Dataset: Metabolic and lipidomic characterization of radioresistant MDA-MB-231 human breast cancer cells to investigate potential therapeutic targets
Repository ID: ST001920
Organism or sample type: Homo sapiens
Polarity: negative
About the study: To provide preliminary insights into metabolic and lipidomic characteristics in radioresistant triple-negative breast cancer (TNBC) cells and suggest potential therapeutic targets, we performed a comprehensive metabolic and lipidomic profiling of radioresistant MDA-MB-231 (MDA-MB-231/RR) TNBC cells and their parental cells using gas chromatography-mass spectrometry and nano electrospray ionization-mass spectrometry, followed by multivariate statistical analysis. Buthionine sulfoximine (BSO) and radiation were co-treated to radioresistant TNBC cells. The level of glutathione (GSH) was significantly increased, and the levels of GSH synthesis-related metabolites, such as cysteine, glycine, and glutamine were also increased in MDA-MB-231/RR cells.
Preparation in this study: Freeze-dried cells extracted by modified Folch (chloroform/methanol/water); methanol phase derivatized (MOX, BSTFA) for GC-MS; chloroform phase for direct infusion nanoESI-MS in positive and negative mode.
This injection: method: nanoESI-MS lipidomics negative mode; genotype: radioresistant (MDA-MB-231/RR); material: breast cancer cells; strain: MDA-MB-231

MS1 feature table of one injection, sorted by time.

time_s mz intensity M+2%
75 806.9 4.7e3 -
75 552.1 3.9e3 -
75 507.2 3.5e3 -
75 810.6 3.2e3 -
75 773.5 2.7e3 -
76 612.1 6.3e3 -
76 534.6 6.3e3 -
76 614.1 4.6e3 -
76 750.6 3.5e3 -
76 1065.7 3.4e3 -
76 759.2 3.4e3 -
76 818.8 2.7e3 -
76 578.1 5.6e3 -
76 818.5 4.5e3 -
76 600.3 4.1e3 -
76 1068.4 3.5e3 -
76 510.4 3.2e3 -
76 836.5 3.0e3 -
76 553.1 3.0e3 -
76 719.6 4.9e3 -
76 590.1 4.7e3 -
76 809.7 3.3e3 -
76 1041.4 3.1e3 -
76 760.6 6.7e3 -
76 550.2 4.3e3 -
76 783.8 3.8e3 -
76 790.0 3.7e3 -
76 1064.2 3.3e3 -
76 861.7 2.9e3 -
76 693.6 2.7e3 -
76 1038.3 2.7e3 -
76 606.8 6.9e3 -
76 612.1 6.7e3 -
76 887.7 5.2e3 -
76 577.3 4.0e3 -
76 539.9 3.5e3 -
76 593.2 3.4e3 -
76 549.5 3.1e3 -
76 1012.9 2.8e3 -
76 599.2 2.8e3 -
76 747.6 7.1e3 -
76 640.0 2.9e3 -
76 639.5 2.8e3 -
76 1062.4 2.6e3 -
76 539.1 7.1e3 -
76 580.3 4.3e3 -
76 569.2 2.9e3 -
76 744.6 2.7e3 -
77 511.1 6.1e3 -
77 510.8 4.2e3 -
77 576.1 3.9e3 -
77 749.5 3.7e3 -
77 722.7 3.5e3 -
77 576.9 3.0e3 -
77 631.0 4.2e3 -
77 589.0 4.0e3 -
77 883.6 2.7e3 -
77 507.2 2.7e3 -
77 509.1 6.8e3 -
77 539.6 5.2e3 -
77 558.2 4.9e3 -
77 618.1 4.0e3 -
77 617.1 3.8e3 -
77 1087.6 2.8e3 -
77 804.5 2.6e3 -
77 608.1 7.4e3 -
77 761.4 6.6e3 -
77 567.4 5.4e3 -
77 575.8 3.5e3 -
77 634.8 3.0e3 -
77 785.3 7.0e3 -
77 759.3 5.6e3 -
77 810.0 3.7e3 -
77 618.0 3.4e3 -
77 771.7 2.6e3 -
77 511.1 5.3e3 -
77 557.9 4.0e3 -
77 783.4 3.0e3 -
77 774.6 2.9e3 -
77 863.7 4.5e3 -
77 540.1 4.1e3 -
77 835.3 3.2e3 -
77 721.5 3.0e3 -
78 818.3 3.5e3 -
78 1040.9 3.0e3 -
78 538.7 5.2e3 -
78 567.5 4.6e3 -
78 641.9 2.7e3 -
78 580.4 5.1e3 -
78 580.0 4.1e3 -
78 693.6 2.9e3 -
78 746.6 2.7e3 -
78 784.6 2.7e3 -
78 1087.9 2.6e3 -
78 805.7 4.4e3 -
78 576.4 3.8e3 -
78 533.1 3.4e3 -
78 757.7 3.3e3 -
78 637.1 2.9e3 -
78 599.5 2.8e3 -
